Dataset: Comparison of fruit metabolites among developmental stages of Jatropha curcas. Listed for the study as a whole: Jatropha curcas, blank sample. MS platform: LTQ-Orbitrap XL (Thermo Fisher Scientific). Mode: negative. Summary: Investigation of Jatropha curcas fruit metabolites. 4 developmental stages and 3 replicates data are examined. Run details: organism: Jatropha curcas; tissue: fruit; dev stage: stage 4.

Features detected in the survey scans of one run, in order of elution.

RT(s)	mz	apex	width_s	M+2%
359	228.064	9.7e5	8	-
359	285.046	7.8e5	13	-
360	326.109	2.8e6	9	-
360	395.096	2.4e6	11	30
362	195.051	3.1e7	14	1
362	165.040	1.5e7	5	-
362	375.114	5.3e6	17	2
362	196.054	2.1e6	8	-
362	238.093	1.4e6	9	-
365	269.051	4.6e7	19	2
365	119.035	8.5e5	21	-
366	225.061	4.3e7	21	-
366	405.125	1.8e6	14	3
366	161.046	1.7e6	9	-
368	239.077	4.1e6	8	1
368	172.949	1.1e6	14	-
368	193.035	7.6e5	13	-
368	505.140	7.4e5	9	-
369	237.061	6.3e6	14	1
369	528.165	2.6e6	19	4
369	299.062	1.5e6	19	-
369	101.024	1.3e6	19	-
371	165.040	4.0e7	10	1
371	179.056	1.7e7	22	1
371	417.124	6.5e6	13	2
371	166.044	2.2e6	10	-
371	161.046	2.1e6	15	-
373	345.103	2.2e7	11	2
373	207.051	2.5e6	62	2
373	255.036	2.0e6	11	-
374	382.135	9.7e6	8	1
374	202.072	9.1e6	10	1
374	331.088	2.5e6	10	-
374	579.177	1.3e6	16	-
374	242.052	9.4e5	8	-
374	403.109	8.9e5	12	-
374	412.146	7.2e5	10	-
376	544.187	5.1e6	12	3
376	129.019	1.0e6	13	-
378	223.046	1.7e7	10	1
378	135.030	4.9e6	7	-
379	459.135	2.4e6	8	-
381	315.093	4.7e6	8	1
381	507.156	3.0e6	16	4
381	801.250	1.8e6	7	9
381	565.161	1.6e6	8	-
381	225.025	1.4e6	8	-
381	221.030	1.0e6	10	-
381	439.085	8.9e5	19	-
383	377.085	2.6e6	27	-
383	271.067	1.6e6	7	-
383	563.146	1.1e6	8	-
383	379.082	7.7e5	25	-
384	477.145	2.6e7	12	3
384	819.261	4.1e6	7	7
384	773.219	3.2e6	7	6
384	719.201	2.8e6	20	-
384	609.188	1.8e6	10	5
384	1161.377	7.3e5	7	-
386	1241.395	1.2e6	13	-
386	1412.452	9.2e5	13	-
388	431.103	1.4e7	24	2
389	387.114	4.9e7	17	2
389	341.108	1.1e7	15	2
389	683.224	8.9e6	12	5
389	1071.345	3.4e6	12	13
389	1367.455	1.3e6	12	29
391	729.229	4.9e7	14	7
391	1025.340	3.8e6	12	12
391	561.077	1.8e6	17	59
393	533.135	2.3e6	9	-
393	1070.336	1.2e6	15	-
394	578.193	1.5e6	10	4
394	191.020	1.3e6	10	-
394	721.197	8.1e5	20	-
396	690.217	1.9e6	15	7
396	1032.333	7.7e5	10	14
398	191.056	3.3e6	5	2
398	701.234	1.9e6	7	-
398	768.137	1.8e6	9	6
400	533.171	7.1e6	9	2
400	426.021	3.2e6	12	2
400	359.119	2.9e6	10	-
400	403.109	1.3e6	15	-
400	505.176	1.1e6	7	-
400	549.166	1.0e6	9	-
401	179.056	1.4e7	7	-
401	191.056	8.1e6	7	1
401	447.134	3.8e6	9	2
401	105.019	3.0e6	7	-
401	415.109	2.3e6	9	-
401	281.051	1.1e6	9	-
401	383.119	1.0e6	7	-
403	521.171	2.5e6	9	3
403	371.119	1.4e6	9	-
403	329.072	1.4e6	10	-
403	161.045	1.1e6	34	-
403	486.145	8.7e5	9	-
405	753.229	1.3e6	9	-
405	144.030	7.8e5	10	-
406	524.161	1.6e6	9	-
406	568.151	7.4e5	10	-
406	316.103	7.3e5	7	-
408	182.046	5.8e6	9	-
408	269.051	2.5e6	21	2
408	251.040	2.2e6	19	-
408	313.041	1.8e6	19	2
408	226.035	1.3e6	10	-
408	205.035	1.2e6	26	-
410	149.045	3.3e6	9	-
410	223.046	2.9e6	21	-
410	173.009	2.0e6	19	-
410	443.014	7.6e5	17	58
412	373.098	1.4e6	15	-
412	572.154	1.1e6	17	4
412	742.066	1.1e6	10	-
412	129.019	8.0e5	21	-
413	236.023	1.2e6	10	-
413	471.134	9.7e5	15	-
413	160.956	7.7e5	31	-
415	218.962	3.2e6	36	63
415	348.102	1.8e6	24	5
415	433.119	1.6e6	7	-
417	209.066	1.6e7	9	1
417	419.140	1.9e6	7	-
417	885.270	1.6e6	7	10
417	551.181	1.4e6	9	4
418	389.129	2.7e6	7	-
418	899.250	2.3e6	8	10
418	401.093	1.3e6	10	-
420	179.056	2.0e7	8	1
420	149.045	1.2e7	7	1
420	359.119	3.0e6	8	-
420	329.108	2.6e6	7	-
420	521.171	1.4e6	8	-
420	397.074	7.5e5	7	-
420	220.046	7.4e5	10	-
422	149.045	1.7e7	7	1
422	341.072	5.6e6	5	-
422	371.082	4.8e6	7	-
422	299.098	2.0e6	5	-
422	237.025	1.5e6	7	-
422	491.160	1.4e6	8	-
422	281.014	1.3e6	7	-
423	144.030	2.4e6	5	-
423	336.057	1.6e6	5	-
423	115.003	1.2e6	8	-
423	323.028	1.1e6	7	-
425	325.041	3.3e6	6	-
425	607.171	3.2e6	5	-
425	473.150	2.7e6	6	-
425	643.171	2.2e6	6	4
425	579.177	9.3e5	5	-
425	605.192	7.4e5	5	-
427	191.019	8.5e6	8	-
427	337.077	2.2e6	6	-
427	777.192	1.8e6	8	-
427	455.103	1.5e6	8	-
428	133.014	1.7e8	10	1
428	267.035	1.8e7	11	2
428	653.032	8.5e5	8	-
433	115.004	1.0e7	6	-
436	115.004	9.5e6	25	-
440	304.991	4.9e6	54	-
440	475.129	1.5e6	42	3
441	133.014	9.3e7	10	-
441	188.056	9.2e5	8	-
441	322.077	7.4e5	15	-
443	518.113	7.8e5	32	-
446	145.014	1.5e6	17	-
446	173.009	1.5e6	17	-
448	207.051	1.9e6	83	-
451	133.014	6.2e7	10	-
461	161.045	8.9e5	104	-
465	115.004	5.5e6	8	-
467	963.339	9.7e5	55	13
472	133.014	6.7e7	19	-
490	133.014	2.6e7	21	-
490	220.959	2.7e6	56	-
494	160.956	1.2e6	21	-
497	203.019	4.6e6	28	1
504	160.956	1.4e6	31	-
504	394.107	9.1e5	40	-
504	207.059	7.4e5	38	-
506	348.101	4.5e6	38	4
506	162.953	8.8e5	52	-
508	133.014	6.5e6	12	-
517	133.050	1.2e6	16	-
523	111.009	5.0e6	8	-
529	192.023	4.7e6	10	-
529	421.001	3.0e6	39	-
530	129.019	1.7e6	12	-
530	613.028	1.7e6	30	-
535	383.046	1.2e7	22	2
537	191.019	9.2e7	27	1
537	111.009	8.3e6	17	-
537	173.009	7.6e5	25	-
540	129.019	1.9e6	15	-
545	1021.344	1.2e6	39	-
559	225.061	6.1e6	106	-
